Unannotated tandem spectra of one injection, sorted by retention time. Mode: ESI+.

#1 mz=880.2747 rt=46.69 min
strong (>30%): 184.0288 355.1705 356.1625 357.1216 505.1919 793.5364 817.2120 820.6625
medium (5-30%): 281.0066 282.0415 371.1477 372.1443 373.1268 429.2126 430.2239 431.1036 445.1978 447.1800 503.2771 504.1596 821.6648 861.6736

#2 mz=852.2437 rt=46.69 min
strong (>30%): 817.1113
medium (5-30%): 281.0951 355.0616 356.0779 357.0615 371.1454 373.0956 429.2043 431.1660 445.0977 447.1298 503.2487 504.1879 505.1574 579.1740 793.4174 815.6238 834.6594
weak (<5%): 184.0720 372.1714 833.7098

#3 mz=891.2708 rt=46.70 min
strong (>30%): 627.5925 628.5616 705.5973 805.5823 806.5283 872.7377 873.7550
medium (5-30%): 292.1135 606.0099 607.0848 649.6494 683.5592 704.6228 706.6743 785.8739 803.4843 817.8230 830.5854 831.6230 832.7426 833.6848 859.6769

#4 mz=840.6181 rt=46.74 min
strong (>30%): 655.6223 782.6442
medium (5-30%): 184.0452 654.6295 699.6415 781.6539
weak (<5%): 206.9900 653.6081

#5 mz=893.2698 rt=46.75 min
strong (>30%): 184.1613 591.7382 609.4349 627.6611 812.0698 833.8323 834.7684 837.6193 861.7063 874.6519 875.7247
medium (5-30%): 292.1765 564.6462 605.7317 630.6199 633.5653 687.6998 694.7328 708.9128 795.7758 813.4780 829.6038

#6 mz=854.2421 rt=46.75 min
strong (>30%): 357.0697 795.5687 819.2446
medium (5-30%): 183.9866 281.1042 355.0222 356.1214 358.0447 359.0397 373.1550 431.1595 447.1751 448.1331 505.1155 507.1789 579.0553 580.1475 669.6509 671.6400 794.5609 818.5901 836.6229

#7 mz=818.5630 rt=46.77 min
strong (>30%): 184.0090
medium (5-30%): 633.6440 759.5385 800.7155

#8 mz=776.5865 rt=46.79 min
strong (>30%): 635.5746
medium (5-30%): 184.0427 591.5986 718.6257 758.6824
weak (<5%): 717.5615

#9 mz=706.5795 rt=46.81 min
strong (>30%): 184.0721
medium (5-30%): 185.0759 186.0765

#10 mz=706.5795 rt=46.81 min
strong (>30%): 184.0393 185.0124
medium (5-30%): 186.0014 688.6172
weak (<5%): 186.9716

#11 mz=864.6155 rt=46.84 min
strong (>30%): 679.6252 806.6906 846.6329
medium (5-30%): 184.0809 237.9869 540.6484 623.7333 665.6285 723.6892 763.6821 779.6360 804.7489 805.6427
weak (<5%): 524.4304 678.6914

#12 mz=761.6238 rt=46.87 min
strong (>30%): 184.0217 620.5919 718.5321
medium (5-30%): 185.0624 576.6284 621.8495 702.6079 719.7255 743.5824
weak (<5%): 637.6561

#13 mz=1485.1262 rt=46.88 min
strong (>30%): 703.6246 782.6365 965.6901
medium (5-30%): 796.6534 964.8521
weak (<5%): 781.6934

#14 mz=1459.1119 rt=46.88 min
strong (>30%): 703.6400 756.6363 939.6918
medium (5-30%): 770.6297

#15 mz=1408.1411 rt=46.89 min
strong (>30%): 703.6428 704.6406 705.6394 887.7708 888.7224
medium (5-30%): 886.7878
weak (<5%): 718.6951

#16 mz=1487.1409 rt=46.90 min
strong (>30%): 703.6390 704.6168 782.6221 783.6137 784.6215 965.7566 966.6970 967.6842
medium (5-30%): 705.6274 730.6071 731.6165 756.6579 757.7382 797.6443 798.7465
weak (<5%): 718.6426 1428.1569

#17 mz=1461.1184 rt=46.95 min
strong (>30%): 703.6399 704.6442 756.6185 757.6387 758.6372 939.6724 940.6959 941.6987
medium (5-30%): 705.6545 771.6210 772.6965
weak (<5%): 730.6791 731.5765 770.7143 1402.0442

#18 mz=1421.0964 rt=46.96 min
strong (>30%): 703.6176 718.6000 901.6425
medium (5-30%): 732.6228
weak (<5%): 717.7169

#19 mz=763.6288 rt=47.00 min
strong (>30%): 183.9982 578.5927 622.5436
medium (5-30%): 577.6915 621.6123 745.6050
weak (<5%): 185.0442 704.6144 705.5747

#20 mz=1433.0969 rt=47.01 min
strong (>30%): 703.6453 704.6113 730.6029 731.5911 913.6498 914.6663
medium (5-30%): 744.6467 745.5857 1082.6615
weak (<5%): 1173.6003

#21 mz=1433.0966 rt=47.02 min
strong (>30%): 703.6345 730.5660 913.6610
medium (5-30%): 744.6423 1081.7612
weak (<5%): 1173.1838

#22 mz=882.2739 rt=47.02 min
strong (>30%): 183.9902 355.1361 356.0988 357.0457 359.0671 373.1434 505.2150 794.5752 795.5146 819.2960 824.6959 863.7056 864.7288
medium (5-30%): 283.0559 358.1364 372.1764 431.2215 447.1256 622.7507 697.6232 818.4032 823.6030

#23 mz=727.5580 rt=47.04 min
strong (>30%): 544.4944 668.4858
medium (5-30%): 146.9810 542.4875 543.4918 667.4825 727.5605

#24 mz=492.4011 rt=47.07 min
strong (>30%): 149.0225 184.0721
medium (5-30%): 90.9166 104.1066 173.0090 175.1064 217.8728 331.7157 411.3791 412.8709 416.0953 483.9234

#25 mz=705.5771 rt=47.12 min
strong (>30%): 184.0721
medium (5-30%): 185.0758 186.0766

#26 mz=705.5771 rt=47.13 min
strong (>30%): 184.0567 185.0581
medium (5-30%): 186.0539 687.6499

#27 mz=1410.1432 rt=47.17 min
strong (>30%): 704.6412 705.6703 706.6626 707.6392 887.7905 888.8009 889.7153 890.7123
medium (5-30%): 703.6548 720.6635
weak (<5%): 718.8038 886.8947

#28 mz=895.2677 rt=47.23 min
strong (>30%): 835.6627 836.6910 876.8767 877.7577
medium (5-30%): 184.1275 402.4439 507.6109 579.6548 613.6914 621.6973 635.6360 651.7016 709.6647 710.6835 711.6569 725.6213 797.7349 810.8308 834.6067 858.9441 859.9807 860.9543

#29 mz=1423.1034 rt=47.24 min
strong (>30%): 703.6643 704.6533 718.6398 719.6357 720.6084 901.7266 902.7212 903.6895
medium (5-30%): 705.6570 733.6990
weak (<5%): 732.7096 734.6611 887.7721 1364.2239

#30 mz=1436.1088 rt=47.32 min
strong (>30%): 703.6069 734.6298 917.6934
medium (5-30%): 704.6040 705.6604 718.5997 732.6184 733.5795 748.6615 915.7407 916.8679
weak (<5%): 717.6971 719.6617

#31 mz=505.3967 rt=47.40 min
strong (>30%): 460.4205 487.4944
medium (5-30%): 184.0930 281.0724 283.2310 416.0512 417.1823 431.5119 445.4987 446.3391 447.3795 459.7141 461.5026 469.5420 488.3600 489.2589 496.8781
weak (<5%): 221.2607 429.4311 442.4434 457.5270 486.0044

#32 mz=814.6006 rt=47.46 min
strong (>30%): 629.6385 673.5994
medium (5-30%): 184.0644 627.6266 628.6250 756.6504 796.7052

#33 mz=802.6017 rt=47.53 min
strong (>30%): 184.0721
medium (5-30%): 146.9809 444.2159 619.4655
weak (<5%): 784.6923

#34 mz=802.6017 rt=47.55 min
strong (>30%): 743.5267 744.5688 784.7271
medium (5-30%): 183.9462 603.6482 617.5707 619.4855 661.7162 742.8007 783.7321 785.7156
weak (<5%): 400.3564 683.6428

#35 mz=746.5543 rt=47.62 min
strong (>30%): 184.0033 362.2520
medium (5-30%): 185.0023 185.9717 385.2714 622.5258 728.5521

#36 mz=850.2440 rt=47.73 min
strong (>30%): 355.0615 512.3810 665.6084 815.3506 832.7388
medium (5-30%): 184.1036 267.0455 281.0723 341.1202 371.1647 429.2282 445.0735 503.1036 577.1409 593.2717 651.6597 763.6521 790.7290 791.7639 814.5215 831.6722 833.7196

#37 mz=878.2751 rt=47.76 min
strong (>30%): 355.0801 503.1822 623.6230 815.3459 818.7283 819.6736
medium (5-30%): 184.1497 267.0664 281.0184 341.0729 371.1641 429.1710 445.1499 519.1253 577.2499 695.7863 755.5535 791.7354 814.7228 817.6464 859.7037 860.8090

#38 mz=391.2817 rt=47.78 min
strong (>30%): 113.0625 148.9650 279.0965
medium (5-30%): 166.9490 260.9689 373.3450

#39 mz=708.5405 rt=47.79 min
strong (>30%): 184.0723
medium (5-30%): 185.0760 186.0767

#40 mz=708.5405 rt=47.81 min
strong (>30%): 184.0170 184.9846
medium (5-30%): 186.0189

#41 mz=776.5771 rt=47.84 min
strong (>30%): 184.0192 635.5751 758.6171
medium (5-30%): 591.6089 718.6721

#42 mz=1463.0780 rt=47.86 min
strong (>30%): 706.6323 707.6301 756.6356 757.6420
medium (5-30%): 720.6606 721.6375 770.7106 771.6746 939.7406 940.7159 1404.1980
weak (<5%): 889.6897 890.6919

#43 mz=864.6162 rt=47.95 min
strong (>30%): 679.6927 806.6462
medium (5-30%): 807.7780 846.7883
weak (<5%): 680.6216

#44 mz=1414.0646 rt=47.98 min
strong (>30%): 706.6108 707.6176 708.5929
medium (5-30%): 720.5968 721.5896 722.6255 890.6656
weak (<5%): 891.7864 1355.1465

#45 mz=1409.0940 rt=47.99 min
strong (>30%): 703.6599 706.6122 889.6647
medium (5-30%): 720.7430
weak (<5%): 717.7179

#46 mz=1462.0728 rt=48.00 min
strong (>30%): 706.6130 756.6327
medium (5-30%): 720.6118 770.6643 939.7184 1403.1732
weak (<5%): 757.2747 889.7056

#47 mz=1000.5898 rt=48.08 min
strong (>30%): 350.1928 422.5151 580.2618 744.8019 806.7870 817.8312 941.8191 965.4385 971.7427 982.8328
medium (5-30%): 374.2620 525.7803 655.6125 687.7411 706.7019 776.4728 813.3831 868.7959 879.6377 898.5101 913.5544 983.7483

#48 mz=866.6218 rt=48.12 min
strong (>30%): 184.1495 681.6798 807.6722 808.7665 848.7928
medium (5-30%): 478.4866 541.6324 582.3153 596.3891 623.9385 627.6537 636.7640 653.6915 680.7114 683.6492 722.6913 726.4915 768.7196 779.8350 806.6102 828.5941 849.4921

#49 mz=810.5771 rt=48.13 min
strong (>30%): 184.0724 185.0761
medium (5-30%): 124.9993 186.0768 187.0802

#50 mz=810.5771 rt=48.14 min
strong (>30%): 184.0006 185.0038
medium (5-30%): 186.0130 187.0164

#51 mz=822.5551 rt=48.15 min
strong (>30%): 183.9855 762.5304 763.5378 804.5984
medium (5-30%): 197.9908 478.3701 637.5881 638.5457 639.5681 805.5437
weak (<5%): 496.3795

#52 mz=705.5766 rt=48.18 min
strong (>30%): 184.0068 185.1202
medium (5-30%): 687.7758

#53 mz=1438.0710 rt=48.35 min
strong (>30%): 706.5713 732.5879
medium (5-30%): 720.6135 746.5938 889.6415 915.6594 1379.1169

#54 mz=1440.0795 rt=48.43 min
strong (>30%): 706.6255 707.6118 708.6102 732.6235 733.6299 734.6121
medium (5-30%): 720.6040 721.7358 722.6497 746.6036 747.6545 748.6686 890.7241 916.7827 917.6962 1381.2224
weak (<5%): 891.7271

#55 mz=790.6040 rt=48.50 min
strong (>30%): 605.6125 649.5713 732.6282
medium (5-30%): 183.9977

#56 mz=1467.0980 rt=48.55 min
strong (>30%): 732.6162 733.6302 734.6006 735.5986
medium (5-30%): 746.6355 747.6266 748.6527 749.6317 917.6903 1408.2131
weak (<5%): 916.6831 918.6876

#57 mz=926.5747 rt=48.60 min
strong (>30%): 478.4114 584.4761 602.6638 623.4252 867.7355 908.6405 909.7062
medium (5-30%): 541.5654 545.4805 647.5515 666.6443 732.6931 742.4252 811.2449 828.9009 866.6276 882.8958 890.7233 894.5968 897.3147 907.2323 917.6553

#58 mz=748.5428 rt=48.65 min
strong (>30%): 183.9945 688.5829 689.5874 730.6031
medium (5-30%): 564.5887 565.5791

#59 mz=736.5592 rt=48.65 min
strong (>30%): 184.0723 185.0760 186.0767
medium (5-30%): 187.0801

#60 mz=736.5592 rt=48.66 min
strong (>30%): 184.0346 185.0125 186.0318
medium (5-30%): 187.0051

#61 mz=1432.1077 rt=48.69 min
strong (>30%): 700.5844 703.6525 728.5266 729.6816 732.8742 1248.9150 1373.0482
medium (5-30%): 571.7932 666.4465 681.7545 698.7296 725.7325 822.5504 863.5100 886.7946 912.9464 1175.0760 1315.1659 1315.9377 1334.0333 1398.1741 1414.3445

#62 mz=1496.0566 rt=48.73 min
strong (>30%): 732.6796 748.6801 764.7398 1130.1161
medium (5-30%): 706.6409 733.5647 746.6680 761.7434 762.6353 763.7181 778.6963 790.4894 931.7344 947.8911 1002.3174 1131.0554 1437.1179 1478.2239

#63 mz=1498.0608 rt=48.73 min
strong (>30%): 732.8079 733.6737 764.7362 765.6931 766.7008 1131.8721 1132.8418
medium (5-30%): 476.2559 549.4771 706.9572 734.5759 750.6899 763.6818 779.0363 915.5471 1004.9359 1112.0494 1327.7375 1367.1439 1439.3201 1480.7814 1498.0765

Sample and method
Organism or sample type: Mus musculus
Acquired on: LTQ Orbitrap Velos Pro
Preparation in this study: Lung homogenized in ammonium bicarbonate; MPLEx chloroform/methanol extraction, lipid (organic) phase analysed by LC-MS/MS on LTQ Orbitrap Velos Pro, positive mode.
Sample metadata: material: lung; method: lipidomics LC-MS/MS positive mode, LTQ Orbitrap Velos Pro; time: 7 days
Study: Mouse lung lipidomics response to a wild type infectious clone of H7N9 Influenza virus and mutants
